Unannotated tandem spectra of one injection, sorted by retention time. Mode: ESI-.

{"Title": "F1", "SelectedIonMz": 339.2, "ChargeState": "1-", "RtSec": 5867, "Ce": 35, "peak_list": [[183.0, 14], [295.2, 7], [321.2, 100], [322.0, 8], [323.4, 14]]}

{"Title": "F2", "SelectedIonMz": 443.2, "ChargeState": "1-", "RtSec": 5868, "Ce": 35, "peak_list": [[257.3, 8], [313.3, 13], [333.4, 8], [353.4, 29], [385.0, 8], [387.4, 100], [388.5, 12], [389.3, 16], [398.3, 7], [425.3, 25]]}

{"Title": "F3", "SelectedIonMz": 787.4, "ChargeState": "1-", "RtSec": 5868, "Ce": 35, "peak_list": [[454.2, 7], [455.2, 15], [456.2, 100], [457.3, 32], [699.7, 5], [741.5, 5], [748.9, 7], [750.3, 11], [751.5, 8], [769.4, 6]]}

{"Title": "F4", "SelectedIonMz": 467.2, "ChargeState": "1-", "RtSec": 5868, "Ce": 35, "peak_list": [[448.8, 13], [449.4, 100], [450.3, 33]]}

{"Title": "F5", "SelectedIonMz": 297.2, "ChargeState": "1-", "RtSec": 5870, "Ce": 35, "peak_list": [[183.1, 8], [225.3, 7], [253.3, 100], [261.9, 5], [279.3, 57]]}

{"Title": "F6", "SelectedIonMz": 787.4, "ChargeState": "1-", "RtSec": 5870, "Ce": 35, "peak_list": [[454.2, 10], [455.1, 12], [456.2, 100], [457.2, 27], [749.7, 7], [750.4, 11], [751.7, 8]]}

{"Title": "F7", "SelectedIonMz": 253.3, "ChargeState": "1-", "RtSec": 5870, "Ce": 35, "peak_list": [[141.2, 11], [144.1, 9], [209.3, 42], [210.1, 9], [211.1, 17], [217.0, 17], [225.3, 88], [226.1, 10], [235.1, 59], [237.3, 100]]}

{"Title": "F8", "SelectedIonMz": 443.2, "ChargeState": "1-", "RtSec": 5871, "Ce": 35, "peak_list": [[277.4, 9], [353.3, 22], [355.3, 10], [387.5, 100], [388.5, 15], [389.3, 28], [390.6, 17], [399.3, 11], [407.3, 17], [425.4, 41]]}

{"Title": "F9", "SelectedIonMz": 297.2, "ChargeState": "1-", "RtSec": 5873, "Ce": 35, "peak_list": [[183.0, 10], [225.2, 7], [253.3, 100], [262.0, 9], [279.3, 50]]}

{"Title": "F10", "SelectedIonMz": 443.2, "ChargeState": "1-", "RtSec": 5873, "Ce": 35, "peak_list": [[313.3, 8], [337.3, 16], [353.2, 21], [375.0, 11], [387.4, 100], [388.4, 15], [389.4, 33], [423.9, 10], [425.3, 52], [426.2, 7]]}

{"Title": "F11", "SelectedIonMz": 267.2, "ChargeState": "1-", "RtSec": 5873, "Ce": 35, "peak_list": [[223.1, 8], [239.3, 5], [249.3, 100]]}

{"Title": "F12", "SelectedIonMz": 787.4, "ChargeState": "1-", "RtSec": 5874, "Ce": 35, "peak_list": [[454.2, 7], [455.2, 19], [456.2, 100], [457.4, 36], [748.9, 8], [749.7, 8], [750.6, 7], [751.5, 13]]}

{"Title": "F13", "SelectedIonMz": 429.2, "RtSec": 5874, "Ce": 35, "peak_list": [[263.5, 27], [289.1, 36], [327.1, 49], [338.1, 30], [339.4, 100], [341.3, 87], [367.9, 49], [385.8, 51], [411.0, 88], [411.6, 46]]}

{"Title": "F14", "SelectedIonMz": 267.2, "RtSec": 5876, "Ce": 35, "peak_list": [[223.2, 6], [239.3, 5], [249.2, 100]]}

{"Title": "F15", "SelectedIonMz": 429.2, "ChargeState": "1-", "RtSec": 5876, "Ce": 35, "peak_list": [[339.2, 67], [341.4, 39], [355.5, 22], [367.4, 17], [379.3, 16], [385.4, 27], [391.5, 17], [393.5, 17], [410.4, 28], [411.4, 100]]}

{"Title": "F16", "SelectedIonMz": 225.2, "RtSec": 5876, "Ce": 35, "peak_list": [[181.1, 4], [197.1, 15], [207.1, 100], [209.1, 23]]}

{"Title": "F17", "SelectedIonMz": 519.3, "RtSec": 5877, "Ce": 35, "peak_list": [[265.1, 14], [266.2, 4], [421.5, 4], [465.4, 10], [475.4, 33], [476.4, 17], [501.4, 100], [502.5, 28], [503.5, 23], [504.4, 7]]}

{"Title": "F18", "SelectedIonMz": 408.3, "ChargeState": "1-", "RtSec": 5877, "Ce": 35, "peak_list": [[389.3, 29], [390.4, 100]]}

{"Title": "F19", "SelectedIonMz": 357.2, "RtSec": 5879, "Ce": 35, "peak_list": [[187.1, 4], [285.2, 5], [297.2, 6], [339.2, 100], [341.3, 21]]}

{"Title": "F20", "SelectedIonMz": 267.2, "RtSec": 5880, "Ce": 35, "peak_list": [[223.2, 5], [225.2, 5], [239.3, 6], [249.3, 100]]}

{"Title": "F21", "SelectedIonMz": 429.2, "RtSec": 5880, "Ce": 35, "peak_list": [[216.0, 27], [339.5, 82], [341.3, 100], [357.4, 24], [385.6, 34], [410.5, 47], [411.2, 98], [412.1, 49], [413.2, 19], [414.2, 20]]}

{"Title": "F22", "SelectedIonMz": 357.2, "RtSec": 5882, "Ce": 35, "peak_list": [[215.1, 9], [263.3, 5], [299.2, 5], [321.4, 4], [323.3, 5], [339.2, 100], [341.3, 34]]}

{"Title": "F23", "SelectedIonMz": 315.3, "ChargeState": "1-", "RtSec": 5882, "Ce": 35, "peak_list": [[253.3, 100], [297.2, 93]]}

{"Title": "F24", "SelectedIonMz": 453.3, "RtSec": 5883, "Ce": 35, "peak_list": [[407.4, 100], [434.9, 7]]}

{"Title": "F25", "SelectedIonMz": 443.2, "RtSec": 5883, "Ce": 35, "peak_list": [[292.9, 12], [335.4, 26], [337.4, 11], [353.3, 23], [387.3, 100], [388.1, 18], [389.5, 33], [407.1, 10], [424.8, 18], [425.5, 30]]}

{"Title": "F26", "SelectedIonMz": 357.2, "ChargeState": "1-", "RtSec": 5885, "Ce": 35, "peak_list": [[199.0, 4], [201.1, 6], [215.1, 5], [313.3, 5], [339.3, 100], [341.2, 28]]}

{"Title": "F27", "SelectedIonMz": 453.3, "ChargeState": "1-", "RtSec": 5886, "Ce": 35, "peak_list": [[407.3, 100], [435.1, 8]]}

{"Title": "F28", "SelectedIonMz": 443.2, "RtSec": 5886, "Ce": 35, "peak_list": [[337.3, 14], [353.3, 33], [387.4, 100], [388.4, 18], [389.4, 20], [390.3, 17], [397.4, 10], [399.2, 35], [424.5, 10], [425.4, 74]]}

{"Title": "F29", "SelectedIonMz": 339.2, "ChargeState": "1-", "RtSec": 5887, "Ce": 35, "peak_list": [[182.9, 13], [295.3, 11], [321.2, 100], [323.4, 13]]}

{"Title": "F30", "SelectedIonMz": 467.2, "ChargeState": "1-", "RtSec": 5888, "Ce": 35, "peak_list": [[449.3, 100], [450.4, 28], [451.4, 6]]}

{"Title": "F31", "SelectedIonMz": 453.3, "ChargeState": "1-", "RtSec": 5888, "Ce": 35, "peak_list": [[200.9, 4], [407.4, 100], [435.1, 11]]}

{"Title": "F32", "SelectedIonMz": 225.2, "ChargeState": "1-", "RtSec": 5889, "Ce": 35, "peak_list": [[197.2, 8], [207.0, 100], [209.1, 28]]}

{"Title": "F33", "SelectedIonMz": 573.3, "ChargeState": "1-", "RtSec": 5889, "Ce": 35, "peak_list": [[508.9, 7], [519.4, 100], [533.6, 4], [537.5, 6], [538.2, 4], [554.6, 8], [555.3, 17]]}

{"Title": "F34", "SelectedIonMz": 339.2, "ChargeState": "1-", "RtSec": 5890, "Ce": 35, "peak_list": [[183.0, 25], [245.3, 5], [271.3, 5], [295.3, 12], [301.3, 4], [311.4, 5], [321.2, 100], [323.3, 13]]}

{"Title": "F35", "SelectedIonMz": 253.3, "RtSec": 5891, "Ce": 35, "peak_list": [[181.2, 10], [197.3, 8], [209.0, 23], [211.2, 11], [214.9, 9], [217.0, 13], [223.3, 5], [225.2, 55], [235.1, 71], [237.3, 100]]}

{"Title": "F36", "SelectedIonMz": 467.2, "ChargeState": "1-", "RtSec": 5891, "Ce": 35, "peak_list": [[449.3, 100], [450.3, 32]]}

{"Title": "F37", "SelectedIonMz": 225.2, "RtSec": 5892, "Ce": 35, "peak_list": [[197.3, 8], [207.1, 100], [209.1, 30]]}

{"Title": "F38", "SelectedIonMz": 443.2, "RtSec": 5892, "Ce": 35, "peak_list": [[277.4, 9], [335.3, 9], [337.3, 9], [387.4, 100], [388.5, 20], [389.3, 10], [397.2, 26], [399.3, 13], [407.2, 6], [425.2, 32]]}

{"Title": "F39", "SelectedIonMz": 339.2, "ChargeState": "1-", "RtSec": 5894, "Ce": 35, "peak_list": [[183.1, 13], [183.9, 6], [295.2, 13], [311.3, 6], [321.3, 100], [323.3, 21]]}

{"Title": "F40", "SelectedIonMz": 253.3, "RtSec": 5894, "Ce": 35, "peak_list": [[155.3, 7], [169.2, 15], [191.1, 19], [197.2, 13], [209.1, 46], [211.1, 7], [217.0, 7], [225.2, 64], [235.2, 89], [237.3, 100]]}

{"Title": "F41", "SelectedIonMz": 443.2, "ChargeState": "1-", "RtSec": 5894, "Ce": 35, "peak_list": [[277.2, 16], [337.4, 22], [353.4, 13], [380.5, 10], [387.3, 100], [389.4, 37], [399.4, 25], [407.4, 13], [424.7, 18], [425.4, 30]]}

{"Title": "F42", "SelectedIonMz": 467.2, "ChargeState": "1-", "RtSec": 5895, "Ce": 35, "peak_list": [[449.3, 100], [450.3, 34], [451.4, 4]]}

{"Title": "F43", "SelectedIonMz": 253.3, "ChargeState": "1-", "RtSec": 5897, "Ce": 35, "peak_list": [[99.1, 7], [113.0, 4], [153.3, 6], [195.1, 14], [209.1, 17], [211.3, 7], [223.2, 8], [225.3, 52], [235.1, 68], [237.2, 100]]}

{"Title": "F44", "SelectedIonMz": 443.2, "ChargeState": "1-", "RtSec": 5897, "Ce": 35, "peak_list": [[179.1, 11], [321.4, 5], [335.5, 7], [353.4, 13], [387.4, 100], [388.6, 12], [389.5, 32], [397.4, 12], [399.3, 17], [425.3, 24]]}

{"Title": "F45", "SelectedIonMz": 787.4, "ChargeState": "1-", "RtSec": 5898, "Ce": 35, "peak_list": [[441.4, 6], [455.4, 18], [456.2, 100], [457.2, 40], [748.4, 6], [749.9, 10], [750.6, 11], [751.6, 8]]}

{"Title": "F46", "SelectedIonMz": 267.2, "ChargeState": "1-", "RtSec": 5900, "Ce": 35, "peak_list": [[223.2, 5], [249.3, 100]]}

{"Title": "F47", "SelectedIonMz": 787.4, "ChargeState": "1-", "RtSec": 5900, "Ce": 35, "peak_list": [[454.3, 8], [455.2, 20], [456.2, 100], [457.2, 50], [749.1, 8], [749.8, 6], [750.4, 10], [751.6, 11]]}

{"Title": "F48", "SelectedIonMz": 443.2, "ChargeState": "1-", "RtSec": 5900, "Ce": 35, "peak_list": [[323.8, 7], [353.4, 24], [385.3, 7], [387.3, 100], [388.3, 11], [389.4, 20], [399.5, 10], [407.3, 23], [424.4, 12], [425.4, 26]]}

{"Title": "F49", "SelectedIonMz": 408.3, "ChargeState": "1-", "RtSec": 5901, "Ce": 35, "peak_list": [[389.3, 73], [390.4, 100]]}

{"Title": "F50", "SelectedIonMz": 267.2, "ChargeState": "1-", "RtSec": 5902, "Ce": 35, "peak_list": [[223.2, 5], [239.4, 4], [249.3, 100]]}

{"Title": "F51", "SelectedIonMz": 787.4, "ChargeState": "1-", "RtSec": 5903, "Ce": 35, "peak_list": [[454.2, 5], [455.2, 21], [456.2, 100], [457.3, 36], [748.6, 10], [749.6, 8], [750.4, 13], [751.4, 16]]}

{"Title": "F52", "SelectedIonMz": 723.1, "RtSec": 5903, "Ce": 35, "peak_list": [[299.0, 46], [357.1, 41], [373.2, 50], [447.2, 34], [632.8, 35], [664.4, 35], [676.9, 34], [679.0, 96], [704.9, 100], [705.9, 35]]}

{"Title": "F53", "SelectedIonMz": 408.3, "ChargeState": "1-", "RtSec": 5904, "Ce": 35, "peak_list": [[389.4, 60], [390.4, 100]]}

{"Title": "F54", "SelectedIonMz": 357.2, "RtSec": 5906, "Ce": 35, "peak_list": [[171.0, 4], [263.3, 4], [339.3, 100], [341.3, 25]]}

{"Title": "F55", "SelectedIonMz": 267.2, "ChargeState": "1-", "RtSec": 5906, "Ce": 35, "peak_list": [[239.3, 4], [249.3, 100]]}

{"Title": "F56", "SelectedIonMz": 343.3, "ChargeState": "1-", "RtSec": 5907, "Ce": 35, "peak_list": [[311.2, 6], [325.3, 100], [327.1, 5]]}

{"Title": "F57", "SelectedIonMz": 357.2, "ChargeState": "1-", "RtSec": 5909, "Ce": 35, "peak_list": [[187.1, 6], [263.3, 5], [339.3, 100], [341.3, 21]]}

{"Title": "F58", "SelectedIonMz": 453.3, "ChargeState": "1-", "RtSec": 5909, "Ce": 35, "peak_list": [[407.4, 100], [434.7, 10], [435.4, 5]]}

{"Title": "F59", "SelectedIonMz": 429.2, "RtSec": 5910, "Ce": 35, "peak_list": [[337.0, 12], [339.4, 69], [341.3, 52], [357.4, 16], [379.1, 21], [384.9, 12], [393.4, 26], [395.8, 17], [411.2, 100], [412.2, 12]]}

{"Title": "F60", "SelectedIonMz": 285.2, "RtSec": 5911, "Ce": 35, "peak_list": [[225.3, 7], [239.4, 13], [241.2, 10], [267.1, 100], [268.1, 13], [269.1, 8]]}

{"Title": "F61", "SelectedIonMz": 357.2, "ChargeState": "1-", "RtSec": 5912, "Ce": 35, "peak_list": [[185.2, 4], [339.3, 100], [341.4, 21]]}

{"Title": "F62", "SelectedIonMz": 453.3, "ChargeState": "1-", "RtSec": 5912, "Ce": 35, "peak_list": [[407.4, 100], [435.3, 6]]}

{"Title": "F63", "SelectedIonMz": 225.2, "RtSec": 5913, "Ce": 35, "peak_list": [[197.2, 10], [207.1, 100], [209.1, 37]]}

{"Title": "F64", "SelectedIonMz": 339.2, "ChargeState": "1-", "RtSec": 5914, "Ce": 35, "peak_list": [[183.1, 19], [271.4, 8], [295.2, 6], [311.4, 5], [321.2, 100], [322.3, 8], [323.3, 20]]}

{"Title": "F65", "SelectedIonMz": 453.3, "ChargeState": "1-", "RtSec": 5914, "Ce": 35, "peak_list": [[407.4, 100], [435.2, 12]]}

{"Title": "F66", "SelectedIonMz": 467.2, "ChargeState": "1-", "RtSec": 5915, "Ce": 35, "peak_list": [[449.3, 100], [450.3, 31], [451.4, 4]]}

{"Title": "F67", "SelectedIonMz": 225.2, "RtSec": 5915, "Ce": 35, "peak_list": [[181.0, 6], [197.2, 20], [207.1, 100], [209.1, 40]]}

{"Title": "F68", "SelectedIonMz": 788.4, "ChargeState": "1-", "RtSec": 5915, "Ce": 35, "peak_list": [[456.4, 88], [457.2, 87], [458.3, 100], [696.3, 8], [742.2, 14], [749.8, 14], [750.5, 23], [751.7, 11], [752.6, 10], [770.5, 8]]}

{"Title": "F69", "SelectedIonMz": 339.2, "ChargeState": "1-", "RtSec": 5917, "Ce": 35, "peak_list": [[183.1, 22], [265.4, 4], [295.0, 7], [321.3, 100], [323.3, 11]]}

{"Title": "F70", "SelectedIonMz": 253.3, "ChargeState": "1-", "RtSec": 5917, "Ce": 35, "peak_list": [[115.2, 9], [136.8, 5], [197.4, 11], [209.2, 26], [211.0, 16], [214.9, 6], [223.3, 6], [225.1, 93], [235.1, 73], [237.2, 100]]}

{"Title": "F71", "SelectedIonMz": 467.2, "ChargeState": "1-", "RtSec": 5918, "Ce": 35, "peak_list": [[449.3, 100], [450.4, 26]]}

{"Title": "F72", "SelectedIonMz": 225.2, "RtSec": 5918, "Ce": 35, "peak_list": [[197.2, 13], [207.1, 100], [209.2, 52]]}

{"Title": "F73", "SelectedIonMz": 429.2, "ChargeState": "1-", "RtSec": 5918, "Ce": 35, "peak_list": [[175.9, 29], [176.9, 30], [241.2, 20], [263.4, 19], [321.3, 19], [339.4, 43], [341.2, 60], [343.5, 40], [411.2, 100], [413.2, 37]]}

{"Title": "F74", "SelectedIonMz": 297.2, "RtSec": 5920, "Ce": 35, "peak_list": [[183.0, 10], [225.3, 9], [253.3, 100], [261.8, 11], [279.3, 53]]}

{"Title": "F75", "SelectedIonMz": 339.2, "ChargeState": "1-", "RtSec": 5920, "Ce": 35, "peak_list": [[183.1, 14], [184.0, 7], [295.1, 9], [321.3, 100], [322.1, 4], [323.2, 11]]}

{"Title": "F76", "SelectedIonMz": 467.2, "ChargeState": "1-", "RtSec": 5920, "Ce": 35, "peak_list": [[449.3, 100], [450.5, 31], [451.4, 5]]}

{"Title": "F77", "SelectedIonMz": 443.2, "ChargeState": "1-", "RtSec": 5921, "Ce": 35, "peak_list": [[256.4, 15], [259.2, 12], [313.4, 11], [353.4, 25], [387.4, 100], [388.6, 23], [389.5, 17], [399.2, 20], [424.5, 23], [425.4, 33]]}

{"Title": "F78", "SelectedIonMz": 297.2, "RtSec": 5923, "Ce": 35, "peak_list": [[183.0, 12], [225.3, 6], [253.3, 100], [279.3, 50]]}

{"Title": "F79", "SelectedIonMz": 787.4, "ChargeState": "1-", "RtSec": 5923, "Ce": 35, "peak_list": [[454.3, 11], [455.2, 12], [456.2, 100], [457.2, 28], [748.5, 8], [749.5, 7], [750.5, 9], [751.5, 7]]}

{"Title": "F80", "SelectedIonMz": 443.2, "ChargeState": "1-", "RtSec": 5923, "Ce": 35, "peak_list": [[129.2, 8], [187.2, 8], [245.4, 9], [337.2, 13], [353.3, 24], [387.4, 100], [389.3, 24], [399.3, 14], [424.5, 8], [425.4, 15]]}

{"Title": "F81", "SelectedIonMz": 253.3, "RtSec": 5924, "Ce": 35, "peak_list": [[177.0, 6], [195.1, 5], [209.2, 14], [223.3, 7], [225.2, 55], [235.2, 52], [236.1, 5], [237.3, 100]]}

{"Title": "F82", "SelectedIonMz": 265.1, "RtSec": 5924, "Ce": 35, "peak_list": [[96.9, 100], [237.3, 9], [247.1, 15]]}

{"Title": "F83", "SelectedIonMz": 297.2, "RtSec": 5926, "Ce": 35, "peak_list": [[183.0, 14], [225.3, 8], [253.3, 100], [279.3, 43]]}

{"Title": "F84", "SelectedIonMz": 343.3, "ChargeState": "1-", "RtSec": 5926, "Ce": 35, "peak_list": [[281.5, 6], [285.4, 5], [299.1, 5], [311.1, 12], [315.6, 6], [325.3, 100], [327.4, 18], [342.9, 7]]}

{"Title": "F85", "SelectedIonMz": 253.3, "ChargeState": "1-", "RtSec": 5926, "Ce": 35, "peak_list": [[181.1, 8], [193.3, 7], [195.1, 11], [197.1, 6], [209.2, 22], [222.9, 6], [225.3, 51], [235.2, 38], [237.2, 100], [253.1, 5]]}

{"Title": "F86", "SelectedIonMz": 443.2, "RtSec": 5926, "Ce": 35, "peak_list": [[353.4, 38], [387.3, 100], [388.5, 10], [389.4, 23], [399.3, 17], [407.3, 19], [415.4, 9], [424.6, 11], [425.2, 36], [443.0, 10]]}

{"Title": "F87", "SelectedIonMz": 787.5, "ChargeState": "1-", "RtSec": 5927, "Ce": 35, "peak_list": [[454.1, 7], [455.3, 14], [456.2, 100], [457.3, 31], [749.6, 5], [750.6, 7]]}

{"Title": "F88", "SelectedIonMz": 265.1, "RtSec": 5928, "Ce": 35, "peak_list": [[96.9, 100], [197.4, 4], [221.0, 11], [223.2, 4], [235.3, 6], [237.2, 7], [247.0, 17]]}

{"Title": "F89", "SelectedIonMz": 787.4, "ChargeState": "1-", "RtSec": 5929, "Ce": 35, "peak_list": [[441.0, 5], [454.2, 5], [455.2, 21], [456.3, 100], [457.4, 23], [748.6, 4], [749.6, 10], [750.5, 9]]}

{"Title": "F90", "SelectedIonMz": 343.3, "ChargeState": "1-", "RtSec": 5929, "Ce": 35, "peak_list": [[311.2, 6], [325.3, 100], [327.2, 6], [343.3, 4]]}

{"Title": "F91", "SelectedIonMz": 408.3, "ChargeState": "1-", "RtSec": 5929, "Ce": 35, "peak_list": [[389.5, 38], [390.4, 100]]}

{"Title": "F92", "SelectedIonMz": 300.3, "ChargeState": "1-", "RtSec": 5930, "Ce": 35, "peak_list": [[225.4, 11], [253.3, 86], [254.4, 29], [255.4, 11], [256.1, 15], [263.3, 17], [281.2, 100], [282.3, 76], [283.3, 15], [284.0, 18]]}

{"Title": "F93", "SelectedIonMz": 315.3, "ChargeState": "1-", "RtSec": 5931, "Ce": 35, "peak_list": [[253.3, 100], [297.2, 86]]}

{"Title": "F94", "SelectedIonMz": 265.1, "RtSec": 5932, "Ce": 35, "peak_list": [[96.9, 100], [221.2, 7], [247.1, 15], [265.2, 5]]}

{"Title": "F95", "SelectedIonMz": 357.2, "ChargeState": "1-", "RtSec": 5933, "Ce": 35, "peak_list": [[185.1, 5], [313.2, 4], [339.4, 100], [341.3, 22]]}

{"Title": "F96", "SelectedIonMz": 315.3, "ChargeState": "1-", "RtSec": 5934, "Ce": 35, "peak_list": [[253.3, 100], [297.3, 88]]}

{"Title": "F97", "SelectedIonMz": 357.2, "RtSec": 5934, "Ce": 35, "peak_list": [[339.3, 100], [341.3, 22]]}

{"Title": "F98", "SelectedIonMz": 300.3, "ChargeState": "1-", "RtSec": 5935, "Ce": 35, "peak_list": [[199.2, 11], [228.4, 15], [252.8, 13], [253.4, 84], [254.4, 33], [255.4, 20], [263.1, 15], [264.1, 30], [281.3, 100], [282.2, 69]]}

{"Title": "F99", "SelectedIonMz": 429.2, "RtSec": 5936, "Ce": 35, "peak_list": [[325.4, 17], [331.0, 18], [339.2, 15], [341.4, 82], [357.3, 55], [383.1, 15], [385.3, 17], [411.2, 100], [412.4, 18], [413.2, 44]]}

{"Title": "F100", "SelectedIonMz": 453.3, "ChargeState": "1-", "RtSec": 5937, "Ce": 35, "peak_list": [[407.4, 100], [435.0, 7]]}

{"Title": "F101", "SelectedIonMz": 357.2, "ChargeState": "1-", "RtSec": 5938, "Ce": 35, "peak_list": [[173.1, 4], [187.1, 6], [263.2, 6], [297.2, 5], [339.3, 100], [340.4, 5], [341.3, 22]]}

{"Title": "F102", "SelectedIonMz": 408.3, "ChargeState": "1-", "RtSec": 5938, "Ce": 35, "peak_list": [[389.3, 42], [390.4, 100]]}

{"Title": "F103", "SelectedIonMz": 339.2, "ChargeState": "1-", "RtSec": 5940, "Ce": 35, "peak_list": [[183.1, 17], [295.3, 9], [311.3, 5], [321.3, 100], [322.1, 4], [323.3, 6]]}

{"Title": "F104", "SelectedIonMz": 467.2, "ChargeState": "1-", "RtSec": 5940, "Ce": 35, "peak_list": [[448.7, 15], [449.4, 100], [450.4, 32]]}

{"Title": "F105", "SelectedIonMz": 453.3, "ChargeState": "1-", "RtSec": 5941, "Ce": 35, "peak_list": [[200.8, 5], [407.3, 100], [435.1, 7]]}

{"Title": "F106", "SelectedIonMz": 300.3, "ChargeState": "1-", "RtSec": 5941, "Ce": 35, "peak_list": [[225.3, 12], [253.3, 75], [254.3, 46], [255.2, 17], [262.0, 15], [263.2, 11], [264.0, 12], [281.3, 100], [282.3, 65], [284.1, 13]]}

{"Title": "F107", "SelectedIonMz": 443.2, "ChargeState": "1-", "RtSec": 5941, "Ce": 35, "peak_list": [[313.1, 18], [336.9, 14], [355.4, 23], [387.2, 17], [388.5, 100], [389.3, 31], [390.6, 40], [408.7, 15], [417.4, 14], [427.2, 96]]}

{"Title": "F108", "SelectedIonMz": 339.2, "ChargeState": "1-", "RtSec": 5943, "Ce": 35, "peak_list": [[183.0, 18], [279.5, 4], [295.3, 7], [311.4, 7], [321.3, 100], [322.3, 6], [323.4, 9]]}

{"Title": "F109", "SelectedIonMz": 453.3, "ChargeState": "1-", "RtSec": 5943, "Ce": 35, "peak_list": [[407.4, 100], [435.1, 15]]}

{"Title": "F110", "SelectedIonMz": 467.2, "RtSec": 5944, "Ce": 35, "peak_list": [[449.3, 100], [450.3, 28]]}

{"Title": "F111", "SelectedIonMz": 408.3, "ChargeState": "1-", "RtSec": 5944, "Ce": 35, "peak_list": [[389.4, 42], [390.3, 100]]}

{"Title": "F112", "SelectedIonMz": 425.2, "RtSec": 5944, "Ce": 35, "peak_list": [[178.8, 9], [281.4, 8], [297.3, 12], [353.4, 30], [367.4, 12], [381.2, 16], [382.0, 12], [389.5, 10], [406.7, 30], [407.4, 100]]}

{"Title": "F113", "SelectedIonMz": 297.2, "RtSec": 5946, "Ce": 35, "peak_list": [[183.0, 15], [225.3, 7], [253.3, 100], [279.2, 46]]}

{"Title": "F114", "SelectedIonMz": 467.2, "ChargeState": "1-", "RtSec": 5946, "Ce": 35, "peak_list": [[448.7, 7], [449.3, 100], [450.3, 32], [451.4, 7]]}

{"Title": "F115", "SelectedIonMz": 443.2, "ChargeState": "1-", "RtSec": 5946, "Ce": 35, "peak_list": [[335.4, 19], [337.3, 15], [353.3, 35], [387.3, 90], [388.1, 16], [389.3, 31], [397.3, 21], [399.4, 22], [407.4, 16], [425.3, 100]]}

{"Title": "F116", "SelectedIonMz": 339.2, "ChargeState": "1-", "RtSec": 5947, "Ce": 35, "peak_list": [[183.0, 17], [271.2, 5], [295.2, 11], [321.2, 100], [323.2, 14]]}

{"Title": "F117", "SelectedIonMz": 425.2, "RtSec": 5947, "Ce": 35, "peak_list": [[320.6, 17], [335.4, 19], [363.6, 14], [379.2, 14], [390.2, 16], [393.2, 20], [404.9, 24], [406.4, 23], [407.3, 100], [408.5, 24]]}

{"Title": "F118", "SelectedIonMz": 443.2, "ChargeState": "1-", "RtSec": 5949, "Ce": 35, "peak_list": [[179.1, 14], [335.3, 12], [337.2, 12], [353.3, 13], [387.5, 100], [389.5, 28], [390.5, 16], [407.5, 14], [425.3, 38], [427.3, 11]]}

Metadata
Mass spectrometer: LTQ-FT (Thermo Fisher Scientific)
This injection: blank or medium control
Study: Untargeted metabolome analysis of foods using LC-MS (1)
